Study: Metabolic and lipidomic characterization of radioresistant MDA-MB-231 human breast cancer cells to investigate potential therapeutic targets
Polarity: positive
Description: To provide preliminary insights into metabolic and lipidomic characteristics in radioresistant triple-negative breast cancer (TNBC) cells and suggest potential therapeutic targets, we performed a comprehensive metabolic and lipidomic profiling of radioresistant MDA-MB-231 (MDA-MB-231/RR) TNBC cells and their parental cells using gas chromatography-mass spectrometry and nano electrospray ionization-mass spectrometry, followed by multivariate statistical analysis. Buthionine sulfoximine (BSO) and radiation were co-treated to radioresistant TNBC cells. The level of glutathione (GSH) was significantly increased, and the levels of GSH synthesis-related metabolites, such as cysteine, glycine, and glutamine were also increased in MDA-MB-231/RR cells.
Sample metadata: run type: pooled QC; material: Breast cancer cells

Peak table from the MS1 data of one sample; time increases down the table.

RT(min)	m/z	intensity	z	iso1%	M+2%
0.33	718.2	2.0e4	-	-	-
0.33	782.8	2.0e4	-	-	-
0.33	1034.9	2.0e4	-	-	-
0.33	783.8	1.8e4	-	-	-
0.33	1035.5	1.7e4	-	-	-
0.33	596.0	2.6e4	-	-	-
0.33	832.2	2.3e4	-	-	-
0.33	686.1	2.0e4	1	62	-
0.33	480.7	1.7e4	-	-	-
0.33	744.5	1.7e4	-	-	-
0.34	595.0	3.2e4	-	-	-
0.34	902.6	1.9e4	-	-	-
0.34	791.1	1.8e4	-	-	-
0.34	808.4	2.8e4	-	-	-
0.34	816.2	2.8e4	-	-	-
0.34	762.5	2.7e4	-	-	-
0.34	612.0	2.7e4	-	-	-
0.34	810.6	2.6e4	-	-	-
0.34	826.4	2.4e4	-	-	-
0.34	732.2	2.4e4	-	-	-
0.34	799.3	1.9e4	-	-	-
0.34	704.6	1.8e4	-	-	-
0.34	843.3	1.8e4	1	71	-
0.34	608.9	2.8e4	-	-	-
0.34	721.5	2.2e4	-	-	-
0.34	825.1	2.1e4	-	-	-
0.34	822.9	2.0e4	-	-	-
0.34	828.2	1.9e4	-	-	-
0.34	772.7	1.8e4	-	-	-
0.34	612.6	2.4e4	-	-	-
0.34	944.0	1.9e4	-	-	-
0.35	707.6	1.8e4	-	-	-
0.35	1033.7	1.8e4	-	-	-
0.35	809.3	2.1e4	-	-	-
0.35	783.3	1.9e4	-	-	-
0.35	809.2	1.8e4	-	-	-
0.35	688.1	2.1e4	-	-	-
0.35	746.6	3.5e4	-	-	-
0.35	758.5	3.4e4	-	-	-
0.35	718.5	2.2e4	-	-	-
0.35	562.5	2.0e4	-	-	-
0.35	810.3	1.8e4	-	-	-
0.35	805.1	2.5e4	-	-	-
0.35	624.8	2.0e4	-	-	-
0.35	794.4	1.9e4	-	-	-
0.35	1168.8	1.9e4	-	-	-
0.35	640.1	1.8e4	-	-	-
0.36	1013.8	3.3e4	1	100	-
0.36	579.0	2.7e4	-	-	-
0.36	1036.6	2.5e4	1	65	-
0.36	799.9	2.4e4	-	-	-
0.36	522.8	2.2e4	-	-	-
0.36	832.1	2.0e4	-	-	-
0.36	626.4	2.0e4	-	-	-
0.36	1036.6	1.9e4	1	86	-
0.36	748.5	1.8e4	-	-	-
0.36	606.9	2.2e4	-	-	-
0.36	522.5	2.1e4	-	-	-
0.36	1085.7	2.0e4	-	-	-
0.36	1008.4	1.9e4	-	-	-
0.36	532.2	3.4e4	-	-	-
0.36	504.6	1.8e4	-	-	-
0.36	627.0	2.3e4	-	-	-
0.36	805.4	2.2e4	-	-	-
0.36	795.7	2.1e4	-	-	-
0.36	828.9	1.7e4	-	-	-
0.37	592.9	2.9e4	-	-	-
0.37	746.8	2.8e4	-	-	-
0.37	508.7	2.7e4	-	-	-
0.37	733.2	2.7e4	-	-	-
0.37	782.4	2.4e4	-	-	-
0.37	895.1	2.3e4	-	-	-
0.37	985.3	2.2e4	-	-	-
0.37	680.1	1.9e4	1	65	-
0.37	623.2	1.9e4	-	-	-
0.37	607.2	1.9e4	-	-	-
0.37	692.4	1.8e4	-	-	-
0.37	1033.2	1.7e4	1	95	-
0.37	685.0	2.3e4	-	-	-
0.37	774.6	2.1e4	-	-	-
0.37	835.0	1.9e4	-	-	-
0.37	670.6	1.8e4	-	-	-
0.37	796.1	1.8e4	-	-	-
0.37	816.5	2.9e4	-	-	-
0.37	833.1	2.2e4	-	-	-
0.37	774.6	2.2e4	-	-	-
0.37	834.4	2.2e4	-	-	-
0.37	577.7	1.8e4	-	-	-
0.37	784.9	3.1e4	-	-	-
0.37	592.6	2.9e4	-	-	-
0.37	564.3	2.2e4	-	-	-
0.37	537.1	1.7e4	-	-	-
0.37	594.2	3.0e4	-	-	-
0.37	747.8	2.3e4	-	-	-
0.37	614.9	2.0e4	-	-	-
0.37	598.9	1.8e4	-	-	-
0.38	608.8	3.1e4	-	-	-
0.38	733.6	3.0e4	-	-	-
0.38	721.5	2.3e4	-	-	-
0.38	580.2	2.1e4	-	-	-
0.38	595.0	3.3e4	-	-	-
0.38	789.7	2.8e4	-	-	-
0.38	720.2	2.4e4	-	-	-
0.38	608.0	2.2e4	-	-	-
0.38	676.4	2.0e4	-	-	-
0.38	747.6	1.7e4	-	-	-
0.38	797.7	1.7e4	-	-	-
0.38	578.5	3.4e4	-	-	-
0.38	762.4	2.9e4	1	52	-
0.38	609.7	2.2e4	-	-	-
0.38	832.6	1.8e4	-	-	-
0.38	835.0	1.9e4	1	69	-
0.38	626.7	1.9e4	-	-	-
0.38	772.8	1.7e4	-	-	-
0.38	576.2	2.3e4	-	-	-
0.38	613.3	2.0e4	-	-	-
0.38	775.6	1.8e4	-	-	-
0.39	594.8	3.5e4	-	-	-
0.39	579.1	2.6e4	-	-	-
0.39	808.9	2.3e4	-	-	-
0.39	721.2	1.8e4	-	-	-
0.39	782.6	2.6e4	-	-	-
0.39	896.6	2.6e4	-	-	-
0.39	508.6	2.2e4	-	-	-
0.39	988.9	2.3e4	-	-	-
0.39	684.3	2.2e4	-	-	-
0.39	894.8	2.1e4	-	-	-
0.39	820.1	3.5e4	-	-	-
0.39	611.1	2.9e4	-	-	-
0.39	832.6	1.8e4	-	-	-
0.39	623.3	1.8e4	-	-	-
0.39	610.8	3.2e4	-	-	-
0.39	808.6	2.3e4	-	-	-
0.39	798.0	2.0e4	-	-	-
0.39	1168.3	1.8e4	-	-	-
0.39	607.3	1.8e4	-	-	-
0.39	617.0	1.7e4	-	-	-
0.40	775.4	2.1e4	-	-	-
0.40	612.1	2.0e4	-	-	-
0.40	686.1	1.9e4	-	-	-
0.40	683.8	1.8e4	-	-	-
0.40	784.8	3.5e4	-	-	-
0.40	774.7	2.8e4	-	-	-
0.40	590.8	2.1e4	-	-	-
0.40	986.5	2.0e4	-	-	-
0.40	824.1	1.8e4	-	-	-
0.40	772.5	1.7e4	1	73	-
0.40	686.0	1.7e4	-	-	-
0.40	608.9	3.0e4	-	-	-
0.40	718.4	3.0e4	1	54	-
0.40	612.2	2.5e4	-	-	-
0.40	685.7	2.0e4	-	-	-
0.40	504.6	2.4e4	-	-	-
0.40	769.5	2.0e4	-	-	-
0.41	776.5	2.5e4	-	-	-
0.41	896.7	2.3e4	-	-	-
0.41	720.0	2.2e4	-	-	-
0.41	798.6	1.8e4	-	-	-
0.41	842.4	1.7e4	1	85	-
0.41	783.5	1.7e4	-	-	-
0.41	1010.4	3.6e4	-	-	-
0.41	508.6	2.2e4	1	38	-
0.41	784.3	2.1e4	-	-	-
0.41	734.2	1.9e4	-	-	-
0.41	833.2	2.4e4	-	-	-
0.41	703.7	2.4e4	-	-	-
0.41	626.8	2.2e4	-	-	-
0.41	809.3	1.9e4	-	-	-
0.41	811.6	1.8e4	-	-	-
0.41	895.9	3.0e4	-	-	-
0.41	784.4	2.9e4	-	-	-
0.41	750.3	2.0e4	-	-	-
0.41	522.4	2.0e4	-	-	-
0.41	794.8	2.0e4	-	-	-
0.42	748.4	2.3e4	-	-	-
0.42	596.0	2.2e4	-	-	-
0.42	834.1	2.2e4	-	-	-
0.42	1034.5	2.0e4	-	-	-
0.42	640.5	1.7e4	-	-	-
0.42	575.9	1.7e4	-	-	-
0.42	576.8	2.8e4	-	-	-
0.42	798.1	1.7e4	-	-	-
0.42	896.0	2.9e4	-	-	-
0.42	796.5	2.6e4	-	-	-
0.42	1168.3	1.9e4	-	-	-
0.42	610.7	3.4e4	-	-	-
0.42	768.4	3.0e4	-	-	-
0.42	774.4	1.8e4	-	-	-
0.42	758.2	2.9e4	-	-	-
0.42	1014.0	2.8e4	-	-	-
0.42	733.7	2.6e4	-	-	-
0.42	798.7	2.1e4	-	-	-
0.42	685.1	2.0e4	-	-	-
0.43	746.5	3.1e4	-	-	-
0.43	612.8	2.3e4	-	-	-
0.43	733.2	2.2e4	-	-	-
0.43	1036.4	2.0e4	1	85	-
0.43	810.3	2.0e4	-	-	-
0.43	703.8	1.8e4	-	-	-
0.43	610.3	3.2e4	-	-	-
